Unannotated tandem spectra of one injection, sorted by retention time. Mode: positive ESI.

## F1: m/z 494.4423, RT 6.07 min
Product m/z	I(rel)
57.0706	6
59.9394	4
74.0971	100
81.1176	5
218.0963	10
218.1218	20
303.3325	7

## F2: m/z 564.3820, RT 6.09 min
Product m/z	I(rel)
57.0706	10
74.0971	100
218.1492	10

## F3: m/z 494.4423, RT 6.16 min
Product m/z	I(rel)
57.0705	12
65.8963	6
74.0971	100
94.0631	4
96.9221	5
144.8256	6
177.0223	4
202.9468	5
218.0924	9
218.1173	30

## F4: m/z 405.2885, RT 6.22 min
Product m/z	I(rel)
74.0971	100
80.9481	7
82.9453	17
90.9772	7
147.1848	6
192.8407	7
232.8072	6
303.3353	19

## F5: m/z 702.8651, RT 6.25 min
Product m/z	I(rel)
76.9384	4
80.9486	4
89.0602	10
90.9772	63
129.9377	3
129.9878	12
158.9642	57
226.9269	6
226.9518	100
276.7381	4
303.3136	5
303.3477	4
362.9256	4

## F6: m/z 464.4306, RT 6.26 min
Product m/z	I(rel)
57.0706	11
63.9700	4
73.8782	4
74.0971	100
225.7412	4
303.3205	12
303.3571	4

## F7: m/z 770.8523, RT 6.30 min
Product m/z	I(rel)
59.0499	5
80.9486	5
90.9772	58
129.9884	5
158.9640	53
226.9515	100
294.9419	5
362.9271	7
377.8889	4
567.8757	4
635.6630	4

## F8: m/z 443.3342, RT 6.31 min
Product m/z	I(rel)
91.8769	5
166.0039	4
262.0549	5
303.3121	6
303.3439	6
326.9404	5
443.3348	100

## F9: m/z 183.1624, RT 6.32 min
Product m/z	I(rel)
57.0705	8
72.9377	4
74.0971	100
113.9640	12
131.9738	7

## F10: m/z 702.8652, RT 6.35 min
Product m/z	I(rel)
89.0602	5
90.9772	65
129.9879	6
158.9641	58
226.9516	100
294.9405	3
303.3136	3
362.9257	5

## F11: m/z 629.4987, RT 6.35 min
Product m/z	I(rel)
50.9622	3
69.9423	4
89.0605	4
146.9257	3
218.1040	11
218.1311	10
303.3179	4
629.4963	100

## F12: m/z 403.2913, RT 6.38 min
Product m/z	I(rel)
74.0971	100
80.9484	28
82.9456	8
90.9771	9
172.1693	4
183.1624	7
185.1591	4
222.1628	5
245.3055	4
260.7520	3

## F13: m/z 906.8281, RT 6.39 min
Product m/z	I(rel)
77.9096	5
90.9772	42
129.9876	10
158.9641	46
226.9516	100
362.9250	25
430.9141	9

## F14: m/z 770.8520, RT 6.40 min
Product m/z	I(rel)
90.9771	58
129.9883	7
158.9641	62
226.9515	100
294.9391	5
362.9289	5

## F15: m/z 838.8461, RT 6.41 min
Product m/z	I(rel)
59.0498	7
74.0970	38
90.9771	38
129.9879	7
158.9642	51
166.9213	3
178.8250	4
204.8389	4
226.9515	100
265.9609	5
294.9408	7
303.3401	7
362.4059	4
362.9257	21
379.1961	4
430.9084	7
498.4109	4

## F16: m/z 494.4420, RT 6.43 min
Product m/z	I(rel)
57.0705	13
74.0971	100
107.9301	5
217.2414	29
217.2685	17
281.8641	6
303.3214	10
418.2375	5

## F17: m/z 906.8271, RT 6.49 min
Product m/z	I(rel)
90.9772	52
106.0716	4
129.9879	11
158.9642	56
212.8324	5
226.9514	100
311.8520	5
362.9252	17
365.7773	5
430.9130	8
457.6641	5
526.4982	6
693.3366	5
705.9111	5

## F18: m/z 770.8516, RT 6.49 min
Product m/z	I(rel)
90.9772	56
129.9876	5
158.9643	48
217.9328	14
226.9516	100
265.9640	3
294.9404	4
303.3329	3
362.9247	10

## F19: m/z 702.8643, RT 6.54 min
Product m/z	I(rel)
89.0603	3
90.9772	64
129.9874	6
158.9643	56
226.9516	100
294.9389	3
303.3180	3
362.9255	3

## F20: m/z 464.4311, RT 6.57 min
Product m/z	I(rel)
57.0707	8
74.0078	5
74.0971	100
86.0934	5
290.8188	6
303.3090	11
303.3459	13
387.9689	6

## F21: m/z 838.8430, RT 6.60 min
Product m/z	I(rel)
59.0499	9
74.0970	21
90.9771	46
129.9880	6
158.9642	50
226.9514	100
226.9769	5
294.9395	5
303.3259	8
362.9271	20
430.9138	5

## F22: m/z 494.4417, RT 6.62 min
Product m/z	I(rel)
57.0708	11
74.0971	100
87.9536	6
129.9643	5
219.2653	13
252.2297	5
428.1165	5

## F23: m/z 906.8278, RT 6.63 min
Product m/z	I(rel)
87.0845	3
90.9772	41
122.9777	4
158.9641	49
206.0753	4
226.9517	100
265.9625	5
275.1237	4
303.3288	8
362.9288	18
430.9121	9
463.9586	3
481.9555	4
523.6578	5

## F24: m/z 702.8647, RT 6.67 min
Product m/z	I(rel)
59.0499	5
89.0600	3
90.9772	69
129.9877	4
158.9642	61
226.9517	100
294.9388	3
362.9258	4

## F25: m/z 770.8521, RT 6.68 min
Product m/z	I(rel)
90.9772	62
129.9880	4
158.9641	63
223.9910	4
226.9517	100
294.9406	4
362.9265	10

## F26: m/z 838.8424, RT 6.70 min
Product m/z	I(rel)
74.0971	15
90.9772	51
129.9881	5
158.9642	51
226.9515	100
226.9770	5
294.9401	5
362.9265	21
430.9141	5

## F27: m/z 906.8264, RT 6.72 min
Product m/z	I(rel)
90.9772	46
129.9881	5
145.1322	3
158.9644	59
217.8890	21
226.9271	6
226.9517	100
265.9617	5
294.9381	5
303.3227	3
362.9270	26
430.9124	9
787.4838	3

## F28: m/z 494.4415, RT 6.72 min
Product m/z	I(rel)
57.0706	11
74.0971	100
182.8456	5
217.0759	5
250.7611	5

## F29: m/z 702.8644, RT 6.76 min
Product m/z	I(rel)
90.9772	73
129.9878	4
158.9642	65
217.9160	7
217.9418	3
226.9515	100
362.9253	6

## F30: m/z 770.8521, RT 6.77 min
Product m/z	I(rel)
59.0495	3
90.9771	61
158.9640	58
224.0034	4
226.9515	100
294.9390	4
362.9268	10

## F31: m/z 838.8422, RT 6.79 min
Product m/z	I(rel)
74.0971	9
90.9771	41
129.9880	4
158.9643	47
226.9516	100
294.9391	5
303.3151	3
362.9267	19
430.9129	5

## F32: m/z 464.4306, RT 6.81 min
Product m/z	I(rel)
57.0707	11
74.0971	100
303.3243	17
375.7858	6

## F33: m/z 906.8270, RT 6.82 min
Product m/z	I(rel)
90.9771	44
129.9879	5
158.9643	56
218.2707	13
226.9514	100
294.9397	3
303.3271	5
362.9254	21
430.9141	11
645.8152	3
889.3217	3

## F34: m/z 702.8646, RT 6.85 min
Product m/z	I(rel)
90.9772	65
129.9879	4
158.9642	59
217.9335	8
226.9516	100
362.9281	6

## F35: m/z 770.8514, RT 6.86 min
Product m/z	I(rel)
90.9772	59
158.9642	56
226.9516	100
294.9390	4
362.9273	9

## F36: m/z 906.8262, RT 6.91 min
Product m/z	I(rel)
90.9772	43
129.9873	3
158.9641	47
226.9516	100
294.9397	5
303.3433	4
362.9254	19
430.9129	9

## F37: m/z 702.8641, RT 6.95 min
Product m/z	I(rel)
90.9772	65
158.9642	58
217.9172	6
226.9516	100
362.9256	5

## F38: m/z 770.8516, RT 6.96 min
Product m/z	I(rel)
90.9772	60
158.9642	53
226.9515	100
294.9368	4
362.9256	9

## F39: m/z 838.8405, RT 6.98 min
Product m/z	I(rel)
74.0969	5
90.9772	49
158.9642	51
226.9516	100
294.9381	6
303.3491	5
362.9272	15
430.9127	4

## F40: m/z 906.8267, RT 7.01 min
Product m/z	I(rel)
90.9771	49
158.9642	52
226.9515	100
294.9388	7
303.3334	5
362.9258	21
430.9119	9

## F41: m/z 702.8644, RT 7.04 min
Product m/z	I(rel)
90.9772	74
129.9876	4
158.9642	62
217.9376	4
226.9515	100
362.9257	5

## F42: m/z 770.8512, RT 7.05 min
Product m/z	I(rel)
90.9772	59
158.9642	53
226.9516	100
362.9277	10

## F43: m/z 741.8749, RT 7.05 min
Product m/z	I(rel)
52.9036	5
59.0497	6
62.9824	11
90.9771	64
129.9878	100
135.8535	5
158.9641	48
197.9749	26
226.9517	65
265.9621	88
465.7870	6

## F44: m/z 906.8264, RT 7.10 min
Product m/z	I(rel)
90.9772	44
129.9876	3
158.9642	53
221.8388	4
226.9517	100
294.9394	4
362.9266	21
430.9121	8

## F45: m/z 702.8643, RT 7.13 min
Product m/z	I(rel)
90.9772	63
158.9642	59
226.9515	100
362.9261	5

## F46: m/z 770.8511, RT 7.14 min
Product m/z	I(rel)
90.9772	60
158.9641	58
226.9515	100
294.9394	3
362.9259	10

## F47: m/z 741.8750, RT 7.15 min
Product m/z	I(rel)
59.0497	11
62.9823	19
68.8945	6
90.9772	72
129.9879	100
149.9827	5
158.9643	51
197.9755	28
226.9516	75
265.9626	92
646.4534	6

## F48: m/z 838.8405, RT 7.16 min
Product m/z	I(rel)
74.0971	6
90.9772	47
158.9642	49
226.9516	100
294.9397	5
362.9263	17
430.9128	5

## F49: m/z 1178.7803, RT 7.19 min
Product m/z	I(rel)
90.9772	22
158.9640	34
226.9516	100
294.9392	4
303.3280	9
362.9247	26
430.9144	26
498.8990	7
1035.2632	4

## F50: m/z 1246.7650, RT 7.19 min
Product m/z	I(rel)
90.9772	25
158.9642	37
226.9516	100
294.9395	6
297.0143	3
362.9256	32
375.3200	4
387.8211	3
430.9140	37
498.9029	10
510.2822	4
535.4026	4
540.7882	3
566.8893	5
666.8909	4

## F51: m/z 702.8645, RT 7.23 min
Product m/z	I(rel)
90.9772	74
158.9642	64
217.9330	4
226.9516	100
362.9271	7

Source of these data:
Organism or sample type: Bacillus subtilis
Treatment: sulfamethoxazole
Title: ChemProp2-Xenobiotic Metabolism
